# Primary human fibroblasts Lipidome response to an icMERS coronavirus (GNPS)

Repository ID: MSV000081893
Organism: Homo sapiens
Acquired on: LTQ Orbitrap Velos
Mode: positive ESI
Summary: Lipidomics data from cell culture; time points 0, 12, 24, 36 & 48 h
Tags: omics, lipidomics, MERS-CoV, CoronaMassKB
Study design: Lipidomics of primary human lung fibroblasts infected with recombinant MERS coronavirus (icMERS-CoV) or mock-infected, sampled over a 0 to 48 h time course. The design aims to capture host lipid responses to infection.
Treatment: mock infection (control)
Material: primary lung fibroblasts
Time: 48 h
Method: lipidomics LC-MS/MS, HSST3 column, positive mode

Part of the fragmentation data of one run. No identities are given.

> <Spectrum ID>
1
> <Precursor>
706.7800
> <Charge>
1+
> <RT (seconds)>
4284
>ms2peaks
184.043;70, 341.391;53, 356.436;94, 687.974;59, 689.019;300, 689.862;999
$$$$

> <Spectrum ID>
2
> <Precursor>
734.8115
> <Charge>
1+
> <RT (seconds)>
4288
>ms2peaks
184.072;170, 356.427;46, 715.945;716, 717.047;611, 717.929;999
$$$$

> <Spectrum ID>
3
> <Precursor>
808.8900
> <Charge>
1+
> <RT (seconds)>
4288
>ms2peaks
184.073;999, 246.185;73
$$$$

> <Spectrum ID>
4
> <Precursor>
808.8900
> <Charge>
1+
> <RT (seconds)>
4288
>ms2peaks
184.021;128, 749.663;77, 750.757;52, 753.771;170, 773.027;79, 773.946;130
790.942;999, 792.016;118
$$$$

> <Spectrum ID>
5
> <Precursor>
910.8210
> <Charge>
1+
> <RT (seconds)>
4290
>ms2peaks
563.721;84, 599.627;340, 600.642;223, 605.677;77, 606.696;78, 625.644;470
626.661;376, 627.664;999, 628.650;724, 653.680;313, 654.680;211, 656.771;75
681.830;91, 682.732;74, 853.086;119, 892.119;284, 893.104;746, 893.996;269
$$$$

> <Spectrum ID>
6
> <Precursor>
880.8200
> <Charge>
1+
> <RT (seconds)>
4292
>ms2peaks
551.624;55, 552.617;89, 553.617;78, 577.656;249, 578.671;785, 579.651;999
580.648;754, 581.633;788, 605.686;165, 606.654;587, 607.644;740, 862.993;71
863.914;200
$$$$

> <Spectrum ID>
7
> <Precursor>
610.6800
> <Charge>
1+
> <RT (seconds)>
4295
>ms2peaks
591.969;999, 592.856;51
$$$$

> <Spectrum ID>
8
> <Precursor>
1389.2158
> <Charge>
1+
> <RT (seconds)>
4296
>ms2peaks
737.806;221, 753.740;160, 754.775;384, 755.765;334, 763.835;337, 765.897;331
766.840;310, 767.944;170, 779.955;193, 781.919;204, 785.802;285, 807.810;197
813.737;271, 998.565;212, 1328.744;163, 1330.417;465, 1332.666;339, 1372.535;999
$$$$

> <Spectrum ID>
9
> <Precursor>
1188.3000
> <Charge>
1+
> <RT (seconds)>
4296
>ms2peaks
580.638;957, 581.641;939, 608.669;949, 609.673;999
$$$$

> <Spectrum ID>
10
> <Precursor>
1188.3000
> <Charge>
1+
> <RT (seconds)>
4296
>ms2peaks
580.821;922, 581.771;858, 582.470;46, 608.826;951, 609.787;999, 610.428;52
$$$$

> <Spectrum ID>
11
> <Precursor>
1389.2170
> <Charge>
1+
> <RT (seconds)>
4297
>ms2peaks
736.866;249, 738.787;273, 752.750;354, 753.844;218, 762.841;680, 764.908;529
765.906;505, 778.841;276, 779.847;189, 780.777;278, 781.899;296, 783.127;358
784.980;309, 790.902;251, 806.717;197, 812.764;350, 1329.423;185, 1371.281;999
$$$$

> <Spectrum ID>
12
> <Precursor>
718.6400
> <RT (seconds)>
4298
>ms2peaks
183.967;43, 340.368;71, 351.290;51, 369.392;470, 370.352;999, 371.371;645
521.777;60, 577.560;468, 683.903;48, 699.881;159, 700.820;297, 701.757;443
$$$$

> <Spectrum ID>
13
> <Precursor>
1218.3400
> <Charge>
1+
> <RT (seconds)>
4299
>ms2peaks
608.669;486, 609.673;999, 610.677;503
$$$$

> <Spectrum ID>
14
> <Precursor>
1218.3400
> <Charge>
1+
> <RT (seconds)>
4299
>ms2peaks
608.878;504, 609.821;999, 610.805;511
$$$$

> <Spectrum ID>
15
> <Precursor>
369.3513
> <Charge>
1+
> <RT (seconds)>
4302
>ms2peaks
135.071;409, 147.104;388, 149.090;243, 161.106;595, 175.107;316, 189.126;387
203.146;517, 215.190;394, 217.183;233, 219.179;312, 229.206;322, 233.213;647
243.186;999, 247.207;277, 257.238;515, 259.226;691, 273.253;420, 287.303;661
$$$$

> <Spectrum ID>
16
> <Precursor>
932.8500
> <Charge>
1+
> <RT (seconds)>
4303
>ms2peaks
576.646;96, 577.651;117, 603.703;416, 604.695;597, 605.669;623, 606.650;118
607.787;116, 630.707;166, 631.713;386, 632.727;843, 633.709;999, 634.700;84
659.741;178, 660.757;267, 661.742;409, 898.086;94, 915.072;149, 915.989;822
$$$$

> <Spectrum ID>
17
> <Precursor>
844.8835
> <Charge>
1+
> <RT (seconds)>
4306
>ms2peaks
184.032;199, 560.654;51, 576.786;52, 659.790;51, 784.972;65, 786.918;52
788.914;186, 808.951;62, 810.067;111, 813.000;101, 826.986;999, 827.968;290
$$$$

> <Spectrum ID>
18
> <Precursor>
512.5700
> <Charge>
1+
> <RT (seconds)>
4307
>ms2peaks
356.388;192, 357.391;916, 358.394;999
$$$$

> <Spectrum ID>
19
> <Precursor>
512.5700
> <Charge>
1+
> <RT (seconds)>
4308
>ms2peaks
354.429;51, 359.305;747, 423.669;40, 424.672;48, 456.516;61, 494.585;289
495.563;330, 512.563;999
$$$$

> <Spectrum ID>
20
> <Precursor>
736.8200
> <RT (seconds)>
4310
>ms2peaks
97.101;75, 171.112;141, 184.073;999, 185.076;196, 186.077;98, 203.139;117
300.325;108, 301.330;72, 338.378;66, 356.386;260, 357.391;126, 367.173;95
368.171;68, 370.365;85, 371.371;94, 372.380;124, 680.727;392, 718.749;71
$$$$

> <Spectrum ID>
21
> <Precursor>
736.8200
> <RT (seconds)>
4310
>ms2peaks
356.434;102, 372.457;45, 680.862;101, 718.274;75, 719.079;275, 719.891;999
$$$$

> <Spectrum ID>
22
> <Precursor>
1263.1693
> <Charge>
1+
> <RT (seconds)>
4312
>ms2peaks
624.652;102, 636.636;150, 638.643;988, 652.714;826, 653.754;234, 654.680;117
660.788;175, 680.816;761, 681.778;129, 902.869;133, 1031.034;89, 1040.404;118
1175.344;96, 1187.244;138, 1203.371;415, 1233.479;105, 1245.344;999, 1246.413;218
$$$$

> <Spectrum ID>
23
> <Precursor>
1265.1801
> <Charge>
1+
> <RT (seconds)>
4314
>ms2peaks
605.760;164, 638.699;372, 639.729;103, 652.657;322, 653.686;168, 654.703;204
658.831;64, 678.965;97, 680.673;93, 681.709;106, 905.050;61, 1035.400;61
1177.486;80, 1192.372;68, 1205.375;138, 1207.476;62, 1247.349;999, 1248.400;201
$$$$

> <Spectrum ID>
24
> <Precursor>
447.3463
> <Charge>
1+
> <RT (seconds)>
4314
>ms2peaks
85.113;117, 99.076;119, 141.076;545, 148.977;44, 289.115;999, 307.216;295
431.167;82
$$$$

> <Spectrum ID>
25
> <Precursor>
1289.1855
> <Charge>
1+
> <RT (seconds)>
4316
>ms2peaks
543.125;207, 638.695;134, 639.635;109, 652.682;557, 666.691;258, 678.788;382
680.714;999, 681.926;272, 682.798;261, 684.715;116, 706.835;132, 712.934;123
725.726;124, 1088.859;151, 1089.784;108, 1187.231;113, 1270.337;103, 1271.543;521
$$$$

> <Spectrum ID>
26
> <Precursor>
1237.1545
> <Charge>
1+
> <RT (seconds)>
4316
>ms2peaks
610.677;213, 624.694;58, 625.765;129, 626.741;51, 638.585;92, 652.748;72
654.784;97, 881.943;52, 986.999;52, 1049.304;52, 1149.321;54, 1163.237;81
1175.484;83, 1177.421;186, 1179.272;67, 1201.294;65, 1219.349;999, 1220.421;62
$$$$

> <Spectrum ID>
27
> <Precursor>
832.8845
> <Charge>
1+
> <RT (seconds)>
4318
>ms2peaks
355.113;47, 758.957;75, 779.944;85, 797.933;999, 798.936;45, 815.007;278
815.956;248
$$$$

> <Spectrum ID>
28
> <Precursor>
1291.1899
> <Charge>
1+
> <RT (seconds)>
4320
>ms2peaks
652.649;40, 666.637;72, 680.636;999, 682.701;50, 694.632;62, 708.726;263
1273.481;118
$$$$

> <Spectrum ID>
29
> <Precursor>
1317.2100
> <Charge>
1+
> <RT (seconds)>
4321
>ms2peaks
222.042;49, 297.718;58, 361.082;53, 443.494;49, 647.066;50, 662.050;51
668.190;50, 678.563;56, 680.572;999, 681.579;133, 682.576;102, 694.588;141
706.595;93, 708.603;628, 736.635;424, 1160.464;121, 1245.107;73, 1269.297;71
$$$$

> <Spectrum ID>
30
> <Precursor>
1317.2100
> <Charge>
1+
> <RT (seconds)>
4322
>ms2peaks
666.591;48, 680.736;999, 681.781;105, 682.772;83, 692.788;74, 694.821;103
706.791;100, 708.762;737, 709.788;72, 710.745;81, 712.830;73, 714.816;46
722.817;47, 734.864;54, 736.870;468, 739.954;47, 1257.336;57, 1299.373;332
$$$$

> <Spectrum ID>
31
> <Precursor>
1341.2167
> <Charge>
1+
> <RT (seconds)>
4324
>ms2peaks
608.857;207, 707.990;126, 708.790;133, 734.883;999, 735.836;638, 736.768;311
737.857;385, 738.951;329, 739.880;300, 751.784;165, 763.107;576, 764.944;213
765.798;294, 781.894;261, 789.143;156, 1310.310;129, 1324.513;508, 1325.495;137
$$$$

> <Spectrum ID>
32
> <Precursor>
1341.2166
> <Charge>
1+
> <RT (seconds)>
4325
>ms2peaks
678.793;131, 706.747;430, 707.638;129, 708.869;252, 730.675;215, 734.835;659
736.825;999, 737.777;410, 738.726;255, 758.810;192, 764.756;429, 765.770;528
766.941;244, 1281.408;241, 1282.338;195, 1305.441;131, 1322.969;378, 1323.701;551
$$$$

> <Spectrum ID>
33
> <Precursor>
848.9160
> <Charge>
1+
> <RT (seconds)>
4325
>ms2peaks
184.079;79, 549.583;753, 551.623;212, 575.656;650, 576.692;54, 577.644;631
603.696;172, 682.928;64, 770.028;53, 772.966;55, 774.004;87, 790.944;61
796.099;178, 814.010;421, 830.473;113, 831.189;651, 832.004;999, 832.798;53
$$$$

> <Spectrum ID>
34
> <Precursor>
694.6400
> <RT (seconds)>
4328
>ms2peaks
327.305;56, 356.396;258, 357.387;219, 369.332;492, 370.363;999, 371.379;700
566.707;79, 576.631;46, 630.814;66, 675.882;66, 676.715;293, 677.768;420
$$$$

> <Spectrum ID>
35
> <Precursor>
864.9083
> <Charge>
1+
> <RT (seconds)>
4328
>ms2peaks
551.537;205, 563.597;491, 565.752;887, 577.592;645, 579.691;366, 591.663;858
593.762;117, 595.753;136, 605.810;147, 782.090;122, 792.911;123, 800.067;266
808.959;98, 812.009;195, 830.167;202, 846.176;249, 847.025;999, 847.946;508
$$$$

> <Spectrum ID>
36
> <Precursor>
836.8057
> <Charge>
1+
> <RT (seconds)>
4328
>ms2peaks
184.073;999
$$$$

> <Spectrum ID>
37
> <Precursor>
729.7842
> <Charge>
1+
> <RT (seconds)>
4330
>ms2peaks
421.514;86, 449.509;85, 505.732;101, 519.668;113, 533.659;112, 547.685;117
561.695;124, 575.763;103, 589.836;106, 603.859;116, 617.804;89, 631.775;102
645.837;120, 659.889;123, 673.847;130, 702.943;104, 710.930;100, 711.890;999
$$$$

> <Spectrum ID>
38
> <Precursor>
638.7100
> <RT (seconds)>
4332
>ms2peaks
620.026;999, 621.031;45
$$$$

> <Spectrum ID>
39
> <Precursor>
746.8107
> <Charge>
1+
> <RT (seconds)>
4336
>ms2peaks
123.117;44, 184.073;999, 284.294;79, 340.357;76, 746.810;532
$$$$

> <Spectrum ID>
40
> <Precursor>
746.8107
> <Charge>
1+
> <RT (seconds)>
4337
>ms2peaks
184.046;295, 284.293;129, 477.676;55, 478.650;42, 547.525;48, 605.667;736
646.848;41, 648.890;53, 686.863;45, 710.909;80, 711.910;158, 728.897;746
729.892;999
$$$$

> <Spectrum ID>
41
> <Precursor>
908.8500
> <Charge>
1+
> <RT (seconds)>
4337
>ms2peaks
552.656;45, 578.671;141, 579.675;197, 580.644;110, 581.658;107, 605.748;247
606.711;779, 607.687;999, 608.678;315, 609.683;311, 633.744;53, 634.745;201
635.721;280, 891.101;64, 891.979;141
$$$$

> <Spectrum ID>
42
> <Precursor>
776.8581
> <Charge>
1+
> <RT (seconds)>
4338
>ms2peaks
392.437;72, 758.045;56, 759.151;414, 759.925;999
$$$$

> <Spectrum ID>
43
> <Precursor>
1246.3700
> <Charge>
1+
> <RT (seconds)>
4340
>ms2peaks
352.393;40, 608.669;515, 609.672;976, 610.676;474, 636.700;480, 637.704;999
638.707;538
$$$$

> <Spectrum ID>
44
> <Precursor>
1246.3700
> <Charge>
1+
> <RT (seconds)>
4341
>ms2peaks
608.845;469, 609.819;900, 610.787;442, 636.859;497, 637.829;999, 638.794;521
$$$$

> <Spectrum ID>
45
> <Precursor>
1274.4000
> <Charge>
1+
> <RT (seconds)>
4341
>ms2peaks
324.362;101, 325.365;70, 352.393;94, 353.396;77, 619.694;73, 620.697;44
636.700;479, 637.704;999, 638.708;542
$$$$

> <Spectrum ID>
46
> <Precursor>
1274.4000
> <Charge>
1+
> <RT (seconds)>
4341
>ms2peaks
636.980;557, 637.832;999, 638.737;474
$$$$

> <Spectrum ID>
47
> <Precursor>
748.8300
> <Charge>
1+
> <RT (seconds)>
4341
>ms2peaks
184.073;999, 300.325;73, 356.388;224, 748.834;306
$$$$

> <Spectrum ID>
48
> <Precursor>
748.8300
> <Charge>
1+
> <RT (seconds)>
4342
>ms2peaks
184.051;125, 300.373;43, 328.347;45, 356.415;234, 364.304;157, 381.297;302
385.321;59, 713.861;58, 729.821;42, 730.871;334, 731.894;999
$$$$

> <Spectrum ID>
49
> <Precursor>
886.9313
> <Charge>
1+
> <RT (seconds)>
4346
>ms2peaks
602.594;67, 603.704;72, 828.070;96, 830.159;40, 832.008;118, 852.017;138
853.066;197, 854.097;56, 869.995;999, 870.996;700
$$$$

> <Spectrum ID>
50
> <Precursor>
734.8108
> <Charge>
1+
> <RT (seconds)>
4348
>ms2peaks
184.056;87, 356.411;96, 715.808;47, 717.007;208, 717.866;999
$$$$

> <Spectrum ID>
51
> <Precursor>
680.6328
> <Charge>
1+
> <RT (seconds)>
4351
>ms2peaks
282.316;189, 296.330;126, 310.346;202, 323.332;80, 324.337;135, 338.378;513
339.380;249, 352.393;74, 356.388;725, 357.392;774, 358.394;111, 366.408;115
492.550;999, 520.581;353, 590.660;302, 604.682;72, 606.697;123, 661.745;92
$$$$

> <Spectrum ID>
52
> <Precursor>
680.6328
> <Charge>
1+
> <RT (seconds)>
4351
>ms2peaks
324.393;137, 339.420;163, 358.394;72, 369.409;447, 492.685;999, 520.751;388
521.714;90, 522.735;94, 576.869;150, 590.767;733, 604.776;121, 606.817;119
620.725;61, 622.654;75, 624.711;112, 662.012;125, 662.820;649, 663.715;334
$$$$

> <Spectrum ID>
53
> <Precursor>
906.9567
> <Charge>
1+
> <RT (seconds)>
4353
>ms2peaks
521.636;52, 549.567;64, 551.620;61, 577.581;167, 579.635;151, 604.711;50
605.634;999, 606.648;88, 607.648;510, 633.673;279, 635.688;261, 661.698;73
663.827;59, 842.101;40, 872.161;41, 889.055;134, 889.960;172
$$$$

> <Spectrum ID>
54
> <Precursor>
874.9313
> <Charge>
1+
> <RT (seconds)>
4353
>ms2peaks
109.101;45, 130.086;56, 184.073;999, 185.076;185, 186.077;47, 856.915;59
$$$$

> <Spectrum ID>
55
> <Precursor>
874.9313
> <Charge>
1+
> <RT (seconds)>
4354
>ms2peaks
184.018;41, 550.707;92, 575.643;184, 577.649;81, 601.637;112, 603.642;89
689.828;40, 800.953;73, 822.015;109, 839.280;126, 840.034;999, 856.018;49
857.038;490, 857.990;395
$$$$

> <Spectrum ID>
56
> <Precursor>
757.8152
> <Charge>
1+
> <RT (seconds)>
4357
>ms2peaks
281.167;113, 389.205;687, 421.465;84, 449.537;85, 503.127;131, 505.565;112
519.669;120, 533.677;92, 547.674;106, 561.679;107, 589.760;115, 603.776;96
617.760;105, 631.818;94, 645.796;85, 673.864;122, 687.842;92, 739.923;999
$$$$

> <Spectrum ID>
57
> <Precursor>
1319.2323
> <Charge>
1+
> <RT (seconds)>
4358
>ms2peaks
389.045;87, 649.433;91, 667.646;140, 680.687;284, 681.683;171, 694.878;84
697.004;131, 709.864;642, 722.732;109, 734.733;133, 736.872;404, 737.803;999
764.772;132, 911.989;130, 1066.539;97, 1260.228;158, 1302.346;432, 1303.053;227
$$$$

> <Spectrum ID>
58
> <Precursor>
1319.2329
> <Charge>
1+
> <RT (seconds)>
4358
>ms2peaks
505.373;71, 596.791;69, 629.679;81, 682.704;145, 692.696;145, 695.721;149
708.828;258, 716.894;154, 736.899;999, 737.826;279, 806.883;120, 924.968;88
1231.539;203, 1245.523;73, 1259.361;176, 1274.421;101, 1301.507;637, 1302.540;88
$$$$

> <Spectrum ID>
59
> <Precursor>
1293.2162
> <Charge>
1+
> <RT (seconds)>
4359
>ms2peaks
597.351;108, 652.685;135, 666.807;532, 667.825;120, 680.759;317, 682.004;287
682.830;115, 692.774;132, 694.864;214, 708.749;193, 709.821;132, 1098.050;116
1121.093;112, 1133.045;151, 1233.452;225, 1243.386;108, 1261.564;123, 1275.461;999
$$$$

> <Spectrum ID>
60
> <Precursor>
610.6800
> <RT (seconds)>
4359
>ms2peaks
296.331;146, 297.335;166, 298.338;25, 300.326;17, 301.329;18, 352.394;106
353.397;176, 354.400;33, 356.389;13, 357.392;20, 591.664;212, 592.667;81
610.677;999
$$$$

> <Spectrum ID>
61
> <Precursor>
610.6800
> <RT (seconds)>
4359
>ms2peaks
591.956;999, 592.949;64
$$$$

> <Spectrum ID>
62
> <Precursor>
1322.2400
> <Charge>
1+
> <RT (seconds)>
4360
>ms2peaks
656.773;78, 694.811;369, 695.721;439, 708.743;107, 709.904;372, 710.823;162
711.848;77, 717.846;83, 724.902;71, 736.932;238, 737.849;144, 738.820;291
1133.580;81, 1234.353;99, 1264.313;92, 1304.560;421, 1305.671;105, 1322.241;999
$$$$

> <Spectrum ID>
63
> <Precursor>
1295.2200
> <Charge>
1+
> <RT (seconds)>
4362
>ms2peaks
656.899;103, 667.710;142, 692.768;158, 694.780;227, 708.794;395, 720.928;152
736.817;301, 1042.343;225, 1043.066;347, 1054.258;111, 1080.135;101, 1083.121;220
1239.254;113, 1240.263;117, 1251.913;142, 1259.543;141, 1277.381;999, 1278.380;340
$$$$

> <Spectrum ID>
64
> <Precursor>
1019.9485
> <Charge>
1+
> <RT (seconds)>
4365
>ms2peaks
363.414;77, 367.374;73, 369.378;999, 635.754;73, 649.694;239, 651.700;546
663.760;135, 689.741;250, 697.870;165, 703.849;125, 717.885;113, 723.760;118
731.787;247, 737.838;457, 743.859;107, 757.844;132, 811.831;94, 1002.131;283
$$$$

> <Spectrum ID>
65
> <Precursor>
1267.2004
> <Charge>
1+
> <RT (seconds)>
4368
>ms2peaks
540.704;109, 632.647;94, 638.706;332, 639.721;331, 640.833;128, 664.643;106
666.741;111, 680.758;89, 706.536;118, 708.848;138, 997.759;112, 1189.450;96
1193.404;199, 1207.365;336, 1209.533;102, 1231.393;125, 1249.277;999, 1250.328;305
$$$$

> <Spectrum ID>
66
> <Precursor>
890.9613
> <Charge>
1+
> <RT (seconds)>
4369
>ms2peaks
577.775;46, 589.753;68, 591.711;165, 594.755;53, 603.846;41, 605.722;62
617.718;77, 622.880;56, 815.167;57, 816.123;51, 835.905;45, 838.166;162
854.861;50, 856.091;593, 873.019;556, 874.085;999
$$$$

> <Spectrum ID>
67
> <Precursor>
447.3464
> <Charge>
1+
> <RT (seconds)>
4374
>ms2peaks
85.067;116, 99.076;112, 141.067;570, 149.039;55, 289.095;999, 307.159;282
429.405;57, 431.208;87
$$$$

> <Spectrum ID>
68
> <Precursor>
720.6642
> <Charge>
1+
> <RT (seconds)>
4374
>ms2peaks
95.085;44, 109.101;41, 123.117;42, 124.999;45, 184.073;999, 300.326;41
338.378;71, 356.388;68, 646.685;44
$$$$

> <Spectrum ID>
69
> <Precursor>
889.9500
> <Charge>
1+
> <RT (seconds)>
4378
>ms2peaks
267.318;93, 295.342;129, 548.578;88, 566.756;182, 567.749;143, 577.835;78
590.686;99, 594.870;142, 595.838;128, 604.748;214, 605.735;298, 622.766;203
623.815;217, 846.133;83, 854.142;86, 855.130;487, 871.926;917, 873.005;999
$$$$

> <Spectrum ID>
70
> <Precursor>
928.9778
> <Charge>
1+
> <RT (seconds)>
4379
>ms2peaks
605.785;41, 855.981;51, 870.175;81, 874.097;59, 894.112;185, 895.157;158
896.163;43, 898.167;44, 911.253;110, 912.209;919, 913.170;999
$$$$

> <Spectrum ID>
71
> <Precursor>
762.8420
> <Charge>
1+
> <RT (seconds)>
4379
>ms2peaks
125.000;50, 184.073;999, 185.077;134, 186.077;48, 296.330;61, 300.325;127
356.388;79, 506.565;168, 534.596;84, 744.832;80, 762.846;540
$$$$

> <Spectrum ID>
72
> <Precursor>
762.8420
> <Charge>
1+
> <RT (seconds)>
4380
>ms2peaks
184.016;522, 184.987;83, 356.409;224, 378.333;61, 506.533;122, 507.504;69
524.624;93, 534.654;56, 577.616;203, 590.801;53, 608.738;100, 702.807;82
704.820;60, 726.999;49, 727.977;58, 730.917;64, 744.821;884, 745.880;999
$$$$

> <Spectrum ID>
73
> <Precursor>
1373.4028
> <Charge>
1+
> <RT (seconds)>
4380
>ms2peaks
736.635;999, 737.637;145, 738.640;92, 750.658;50, 762.653;163, 764.666;653
765.667;44, 766.677;46, 790.690;46, 1160.810;45, 1270.023;42
$$$$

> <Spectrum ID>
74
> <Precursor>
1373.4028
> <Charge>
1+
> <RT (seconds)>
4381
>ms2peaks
736.766;999, 737.884;240, 738.876;96, 762.766;164, 764.838;554, 765.889;106
766.914;44, 767.773;45, 768.937;73, 790.886;75, 821.051;64, 1355.584;146
1356.545;44
$$$$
